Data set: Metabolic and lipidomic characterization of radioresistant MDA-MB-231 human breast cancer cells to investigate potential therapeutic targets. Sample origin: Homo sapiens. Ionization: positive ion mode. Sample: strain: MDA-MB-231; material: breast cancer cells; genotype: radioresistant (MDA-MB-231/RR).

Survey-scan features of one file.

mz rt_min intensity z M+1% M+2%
761.5 1.53 7.7e4 1 43 -
1011.6 1.53 1.6e5 - - -
1010.8 1.54 9.3e4 - - -
819.3 1.54 7.1e4 - - -
1009.4 1.54 7.0e4 - - -
563.2 1.54 4.6e4 - - -
818.3 1.54 4.8e4 - - -
1013.0 1.54 6.8e4 - - -
819.4 1.55 6.4e4 - - -
594.8 1.55 4.7e4 1 56 29
1010.5 1.55 5.7e4 - - -
762.3 1.55 4.7e4 - - -
802.9 1.55 1.1e5 - - -
507.7 1.55 6.5e4 - - -
805.1 1.55 4.3e4 - - -
1010.8 1.55 1.1e5 - - -
788.0 1.55 1.1e5 - - -
732.5 1.55 7.2e4 - - -
1011.1 1.56 1.7e5 - - -
788.3 1.56 8.6e4 - - -
800.8 1.56 6.2e4 - - -
720.4 1.56 4.9e4 - - -
594.9 1.56 5.5e4 - - -
818.9 1.56 7.9e4 - - -
788.6 1.57 6.6e4 - - -
786.9 1.57 1.7e5 - - -
1013.4 1.57 6.8e4 - - -
800.2 1.58 4.4e4 - - -
758.3 1.58 5.0e4 - - -
1009.6 1.58 4.9e4 - - -
784.7 1.59 5.7e4 - - -
585.1 1.59 5.1e4 - - -
786.0 1.59 5.0e4 - - -
760.6 1.59 1.3e5 - - -
1013.1 1.59 7.2e4 - - -
1010.5 1.59 6.8e4 - - -
506.6 1.59 1.4e5 - - -
563.1 1.59 4.3e4 - - -
1011.3 1.60 1.7e5 - - -
801.2 1.60 7.1e4 - - -
788.8 1.60 6.4e4 - - -
804.5 1.60 5.5e4 - - -
819.1 1.60 7.4e4 - - -
1009.1 1.60 5.5e4 - - -
803.6 1.60 8.0e4 - - -
507.6 1.60 6.2e4 - - -
1013.9 1.60 4.4e4 - - -
786.9 1.61 1.3e5 1 59 -
800.8 1.61 7.9e4 - - -
802.4 1.61 8.6e4 - - -
507.6 1.61 5.6e4 - - -
787.5 1.62 9.9e4 - - -
802.2 1.62 7.3e4 - - -
1010.4 1.62 6.3e4 - - -
789.2 1.62 5.7e4 - - -
896.1 1.62 4.3e4 - - -
720.3 1.63 5.1e4 - - -
803.3 1.63 1.1e5 - - -
758.6 1.63 5.2e4 - - -
1011.6 1.63 1.5e5 - - -
802.9 1.64 1.1e5 - - -
1013.2 1.64 7.5e4 - - -
818.9 1.64 7.3e4 1 68 -
1010.6 1.65 8.1e4 - - -
732.6 1.65 6.2e4 - - -
786.0 1.65 5.6e4 - - -
1011.7 1.66 1.2e5 - - -
585.0 1.66 5.2e4 - - -
1009.3 1.66 5.1e4 - - -
819.6 1.66 5.3e4 - - -
801.3 1.66 8.8e4 - - -
761.5 1.66 7.3e4 1 40 -
507.6 1.67 6.6e4 - - -
786.5 1.67 1.3e5 - - -
802.8 1.67 1.1e5 - - -
1013.2 1.67 8.4e4 - - -
800.7 1.67 7.9e4 - - -
1009.3 1.68 5.5e4 1 96 -
758.5 1.68 4.7e4 - - -
720.4 1.68 4.5e4 1 55 -
803.1 1.68 1.2e5 1 54 -
732.8 1.68 4.8e4 - - -
820.1 1.68 4.5e4 - - -
1011.3 1.69 1.7e5 - - -
801.0 1.69 8.3e4 - - -
787.2 1.69 1.5e5 - - -
818.5 1.69 6.1e4 - - -
1009.9 1.69 4.2e4 - - -
786.0 1.70 4.8e4 - - -
1010.6 1.70 6.9e4 - - -
506.7 1.70 1.5e5 - - -
802.3 1.70 8.5e4 - - -
732.4 1.71 6.5e4 - - -
720.4 1.71 4.5e4 - - -
786.6 1.71 1.3e5 1 75 -
760.6 1.71 1.2e5 1 60 -
819.2 1.71 7.0e4 - - -
1013.1 1.72 6.7e4 - - -
1012.5 1.72 1.0e5 - - -
507.7 1.72 5.9e4 - - -
786.2 1.72 8.7e4 - - -
585.2 1.72 5.8e4 - - -
760.0 1.72 5.1e4 - - -
578.9 1.72 4.4e4 1 55 -
732.6 1.73 6.5e4 - - -
788.2 1.73 8.8e4 - - -
800.0 1.73 4.9e4 - - -
1011.3 1.74 1.7e5 - - -
788.6 1.74 6.8e4 - - -
1013.7 1.74 5.7e4 - - -
803.5 1.75 8.8e4 1 49 -
758.9 1.75 4.9e4 - - -
802.5 1.75 9.8e4 - - -
578.7 1.75 4.6e4 - - -
594.9 1.75 4.5e4 - - -
585.1 1.75 5.0e4 - - -
579.0 1.75 4.2e4 - - -
786.8 1.76 1.4e5 - - -
1012.3 1.76 1.3e5 1 51 -
1012.0 1.76 9.8e4 1 69 -
761.3 1.76 7.6e4 - - -
800.2 1.76 5.3e4 - - -
1011.9 1.76 1.5e5 1 45 -
1010.3 1.76 6.8e4 - - -
507.6 1.76 6.0e4 - - -
758.7 1.76 4.9e4 - - -
563.2 1.76 4.3e4 - - -
802.8 1.77 1.1e5 - - -
820.0 1.77 5.4e4 - - -
720.4 1.77 5.3e4 - - -
759.8 1.77 5.0e4 - - -
804.0 1.78 8.4e4 1 45 -
818.3 1.78 4.8e4 - - -
563.2 1.78 5.0e4 1 59 29
787.0 1.78 1.5e5 - - -
788.9 1.78 5.3e4 - - -
762.1 1.78 4.7e4 1 35 -
1013.4 1.79 7.8e4 - - -
801.6 1.79 6.6e4 - - -
761.2 1.79 4.8e4 - - -
1011.6 1.79 1.4e5 - - -
720.3 1.80 4.5e4 1 62 -
804.4 1.80 6.4e4 - - -
610.0 1.80 4.4e4 - - -
819.0 1.80 7.8e4 - - -
786.9 1.80 1.4e5 - - -
506.6 1.80 1.4e5 1 43 -
789.2 1.80 5.4e4 - - -
585.1 1.80 5.4e4 - - -
787.4 1.81 1.3e5 - - -
801.1 1.81 9.0e4 - - -
761.6 1.81 6.5e4 - - -
563.1 1.81 4.6e4 - - -
585.4 1.81 4.7e4 - - -
732.5 1.81 5.6e4 - - -
1011.6 1.81 1.5e5 - - -
1012.2 1.82 1.1e5 - - -
800.5 1.82 7.0e4 - - -
804.1 1.83 8.4e4 - - -
1012.6 1.84 8.4e4 - - -
732.5 1.84 7.0e4 1 50 -
761.6 1.84 5.7e4 - - -
786.6 1.85 1.3e5 - - -
788.3 1.85 9.2e4 - - -
759.9 1.85 5.2e4 - - -
789.7 1.85 4.7e4 - - -
507.6 1.85 6.2e4 - - -
1009.4 1.85 5.4e4 - - -
820.1 1.86 4.9e4 - - -
758.6 1.86 4.5e4 - - -
803.6 1.86 9.7e4 - - -
1013.4 1.86 7.5e4 - - -
760.1 1.86 7.3e4 - - -
594.8 1.87 5.9e4 - - -
585.1 1.87 5.6e4 - - -
1010.9 1.87 1.2e5 - - -
507.7 1.87 5.6e4 - - -
1013.1 1.87 8.0e4 1 63 -
801.9 1.87 6.8e4 - - -
760.6 1.88 1.4e5 - - -
563.2 1.89 4.6e4 - - -
784.8 1.89 4.5e4 - - -
610.9 1.89 4.5e4 - - -
1012.5 1.89 1.4e5 - - -
802.3 1.89 8.7e4 - - -
761.1 1.89 5.6e4 - - -
746.6 1.89 4.5e4 - - -
720.4 1.89 5.1e4 - - -
758.8 1.89 4.8e4 - - -
1012.6 1.90 1.1e5 - - -
788.6 1.90 7.0e4 - - -
786.3 1.90 1.1e5 - - -
784.6 1.90 4.3e4 - - -
1009.4 1.90 5.2e4 - - -
720.4 1.90 4.5e4 - - -
1011.0 1.91 1.4e5 1 83 -
802.7 1.91 8.6e4 - - -
761.2 1.92 5.5e4 - - -
789.2 1.92 5.2e4 - - -
800.9 1.92 8.7e4 - - -
